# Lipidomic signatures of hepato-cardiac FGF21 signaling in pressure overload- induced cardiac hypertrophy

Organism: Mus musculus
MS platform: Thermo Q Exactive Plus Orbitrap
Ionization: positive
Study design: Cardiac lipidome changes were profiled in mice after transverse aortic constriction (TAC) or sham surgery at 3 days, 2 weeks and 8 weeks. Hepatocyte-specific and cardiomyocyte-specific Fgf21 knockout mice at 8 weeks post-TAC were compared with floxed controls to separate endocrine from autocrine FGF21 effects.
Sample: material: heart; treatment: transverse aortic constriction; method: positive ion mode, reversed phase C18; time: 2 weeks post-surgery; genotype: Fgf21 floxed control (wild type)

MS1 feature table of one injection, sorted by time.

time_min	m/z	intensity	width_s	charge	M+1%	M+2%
10.44	957.674	1.1e5	10	-	-	-
10.44	833.587	1.1e5	40	-	-	-
10.44	182.190	7.5e4	161	-	-	-
10.44	227.127	7.4e4	167	-	-	-
10.44	1174.843	7.2e4	7	-	-	-
10.47	907.689	1.5e5	9	1	58	-
10.47	584.561	1.0e5	12	1	46	-
10.47	1109.719	9.5e4	9	-	-	-
10.50	828.551	6.9e5	11	1	51	-
10.50	868.653	1.4e5	20	1	50	-
10.50	778.643	1.0e5	16	-	-	-
10.52	1237.814	1.6e5	11	1	84	-
10.52	210.196	1.1e5	269	-	-	-
10.52	845.656	9.0e4	23	-	-	-
10.52	582.593	8.4e4	36	-	-	-
10.55	882.669	4.3e5	14	1	58	16
10.57	846.598	6.4e5	16	-	-	-
10.57	804.659	2.5e5	32	-	-	-
10.57	742.574	2.2e5	32	1	49	-
10.57	195.123	1.7e5	26	-	-	-
10.57	862.574	8.6e4	15	-	-	-
10.59	169.170	1.1e6	180	-	-	-
10.59	686.572	9.5e5	11	1	41	10
10.59	700.588	3.3e5	9	1	46	-
10.59	641.514	1.1e5	9	1	45	-
10.59	685.550	8.6e4	5	-	-	-
10.60	742.635	1.3e5	9	-	-	-
10.61	663.496	6.9e5	10	1	41	9
10.61	847.601	3.4e5	16	-	-	-
10.61	313.273	2.5e5	13	-	-	-
10.61	805.663	1.3e5	31	-	-	-
10.61	390.284	8.4e4	68	-	-	-
10.63	768.588	6.3e5	19	1	45	-
10.63	679.470	2.2e5	10	-	-	-
10.63	856.582	1.7e5	25	1	51	-
10.63	240.243	1.7e5	186	-	-	-
10.63	790.537	1.3e5	27	-	-	-
10.66	768.635	1.9e5	14	1	51	-
10.67	171.185	1.1e6	267	-	-	-
10.67	706.538	1.3e5	13	1	44	-
10.67	820.524	1.2e5	21	1	50	-
10.67	225.209	9.7e4	22	-	-	-
10.67	420.259	8.6e4	62	-	-	-
10.69	676.528	7.6e5	12	1	42	9
10.69	741.555	3.2e5	10	1	33	27
10.69	212.212	2.0e5	190	-	-	-
10.69	162.076	1.9e5	167	-	-	-
10.70	660.557	2.8e5	9	1	47	-
10.70	872.614	1.6e5	13	1	56	-
10.70	371.280	1.4e5	11	2	61	-
10.70	378.248	9.1e4	55	-	-	-
10.72	606.671	7.6e4	9	-	-	-
10.73	473.264	8.8e4	36	-	-	-
10.75	851.617	1.2e5	11	-	-	-
10.78	754.575	7.0e5	12	1	49	14
10.78	764.559	1.2e5	14	1	52	-
10.78	804.552	1.2e5	16	1	54	-
10.79	800.557	7.7e5	12	1	48	-
10.79	178.122	2.1e5	86	-	-	-
10.79	184.181	1.6e5	266	-	-	-
10.79	884.613	1.5e5	16	1	61	-
10.79	290.268	1.2e5	84	-	-	-
10.79	828.590	9.5e4	12	1	62	-
10.79	781.620	9.4e4	14	-	-	-
10.79	822.539	8.7e4	10	-	-	-
10.81	578.551	2.8e5	10	1	38	-
10.81	560.540	1.5e5	10	1	44	-
10.81	784.580	1.5e5	10	-	-	-
10.81	865.678	1.0e5	11	1	64	-
10.83	712.587	3.7e5	11	1	48	-
10.83	689.512	2.2e5	13	1	49	-
10.83	726.603	1.5e5	12	1	55	-
10.83	332.206	1.2e5	79	-	-	-
10.83	705.486	9.5e4	13	-	-	-
10.83	711.567	8.6e4	12	-	-	-
10.83	422.274	7.5e4	80	-	-	-
10.85	352.232	1.0e5	47	-	-	-
10.85	339.289	1.0e5	19	-	-	-
10.85	430.389	8.9e4	82	-	-	-
10.87	684.557	1.6e6	11	1	46	6
10.87	838.532	1.6e5	16	1	45	-
10.87	306.190	7.3e4	75	-	-	-
10.88	862.614	3.4e5	17	-	-	-
10.88	804.590	2.0e5	13	1	53	-
10.88	852.619	1.1e5	13	-	-	-
10.88	690.580	7.2e4	33	-	-	-
10.91	816.550	1.7e6	15	1	50	12
10.91	432.295	1.1e5	83	-	-	-
10.91	366.248	1.0e5	46	-	-	-
10.91	793.540	9.3e4	9	-	-	-
10.91	448.290	8.8e4	78	-	-	-
10.91	420.295	8.2e4	71	-	-	-
10.92	194.117	4.8e5	259	-	-	-
10.92	747.638	2.7e5	12	1	49	-
10.92	835.588	1.7e5	20	-	-	-
10.92	832.526	1.7e5	13	1	46	-
10.92	892.653	1.1e5	65	1	55	-
10.92	462.306	8.8e4	58	-	-	-
10.92	386.253	7.5e4	52	-	-	-
10.92	434.311	7.5e4	69	-	-	-
10.94	881.674	4.3e5	12	-	-	-
10.94	895.690	2.5e5	12	-	-	-
10.94	225.131	2.2e5	191	-	-	-
10.94	364.232	1.4e5	57	-	-	-
10.94	803.661	8.1e4	8	-	-	-
10.94	851.486	7.5e4	11	-	-	-
10.96	653.552	3.4e5	19	1	58	-
10.96	1496.103	2.5e5	10	1	78	29
10.96	328.196	8.9e4	193	-	-	-
10.97	784.586	2.3e5	18	-	-	-
10.97	830.664	2.2e5	10	1	57	-
10.97	871.690	9.4e4	9	-	-	-
10.97	561.524	8.2e4	9	-	-	-
10.98	859.672	2.5e5	16	-	-	-
10.98	1472.103	1.0e5	9	1	83	-
10.98	629.550	9.7e4	12	1	64	-
10.98	781.595	9.3e4	9	-	-	-
10.98	858.696	9.2e4	8	1	53	-
10.98	832.620	9.1e4	16	-	-	-
10.98	416.373	8.0e4	79	-	-	-
10.98	789.649	7.6e4	12	-	-	-
11.00	732.554	5.5e5	20	1	44	-
11.00	724.525	3.6e5	15	1	38	-
11.00	152.070	1.3e5	320	-	-	-
11.00	402.284	9.6e4	110	-	-	-
11.01	820.585	7.6e5	20	1	53	-
11.01	738.586	3.6e5	11	1	49	-
11.01	857.675	1.3e5	12	-	-	-
11.03	822.636	1.8e6	19	1	53	13
11.03	858.669	4.6e5	16	-	-	-
11.03	748.565	3.9e5	14	1	50	-
11.03	482.266	8.2e4	126	-	-	-
11.05	822.598	4.9e5	15	1	53	-
11.05	1454.093	1.0e5	11	-	-	-
11.05	392.264	9.3e4	56	-	-	-
11.05	860.675	7.8e4	16	-	-	-
11.05	434.274	7.3e4	69	-	-	-
11.05	814.535	7.3e4	36	-	-	-
11.08	652.551	6.6e5	10	-	-	-
11.08	195.122	1.5e5	24	-	-	-
11.08	790.515	8.7e4	8	-	-	-
11.10	774.540	1.6e6	10	1	44	-
11.10	460.268	1.5e5	48	1	30	-
11.10	840.666	1.4e5	8	-	-	-
11.10	330.263	7.6e4	87	-	-	-
11.12	766.611	2.8e5	36	1	46	-
11.12	853.678	2.1e5	12	1	58	-
11.12	796.524	1.3e5	8	-	-	-
11.12	678.544	7.9e4	9	-	-	-
11.12	376.269	7.6e4	76	-	-	-
11.14	860.614	4.2e5	14	1	53	-
11.14	611.539	1.8e5	12	1	44	-
11.14	835.587	1.6e5	15	-	-	-
11.14	484.282	1.4e5	12	1	31	-
11.14	502.292	1.3e5	13	1	39	-
11.14	848.650	7.2e4	29	1	76	-
11.17	896.684	5.3e5	14	1	53	15
11.17	758.554	1.1e5	8	-	-	-
11.18	896.662	7.6e4	7	-	-	-
11.20	171.149	6.0e5	193	-	-	-
11.20	906.667	1.0e5	16	1	64	-
11.20	889.627	8.7e4	12	-	-	-
11.22	888.646	1.3e6	14	1	50	18
11.22	920.684	6.6e5	15	1	54	18
11.22	884.613	4.0e5	21	1	51	-
11.22	716.596	1.0e5	25	1	43	-
11.22	748.547	7.6e4	22	-	-	-
11.23	793.629	2.1e5	17	-	-	-
11.25	863.617	1.5e6	14	1	34	6
11.25	684.203	1.2e6	10	1	55	35
11.25	741.628	1.6e5	11	-	-	-
11.25	888.625	1.4e5	13	-	-	-
11.25	866.682	1.1e5	15	-	-	-
11.25	808.638	7.9e4	19	-	-	-
11.25	767.577	7.8e4	10	-	-	-
11.25	528.308	7.4e4	8	-	-	-
11.27	185.076	1.5e5	14	-	-	-
11.27	486.407	1.1e5	8	-	-	-
11.27	788.095	9.3e4	11	-	-	-
11.27	637.556	8.7e4	13	-	-	-
11.28	804.626	5.2e5	21	1	52	-
11.28	817.691	2.5e5	12	1	54	-
11.28	804.551	2.4e5	16	1	62	-
11.30	761.628	2.0e6	7	-	-	-
11.30	782.621	1.8e6	19	1	26	4
11.30	800.555	6.0e5	23	-	-	-
11.30	918.686	1.6e5	11	1	55	-
11.30	865.677	1.5e5	15	-	-	-
11.30	577.574	1.2e5	17	-	-	-
11.30	879.693	1.1e5	11	1	57	-
11.30	327.008	8.1e4	230	-	-	-
11.30	742.632	7.3e4	7	-	-	-
11.31	195.122	1.6e5	13	-	-	-
11.31	222.112	1.1e5	83	-	-	-
11.31	788.660	1.1e5	13	-	-	-
11.31	782.120	8.4e4	13	-	-	-
11.33	797.591	3.6e5	29	1	48	-
11.33	804.590	2.0e5	14	1	46	-
11.33	732.591	1.3e5	21	-	-	-
11.34	164.143	4.4e5	185	-	-	-
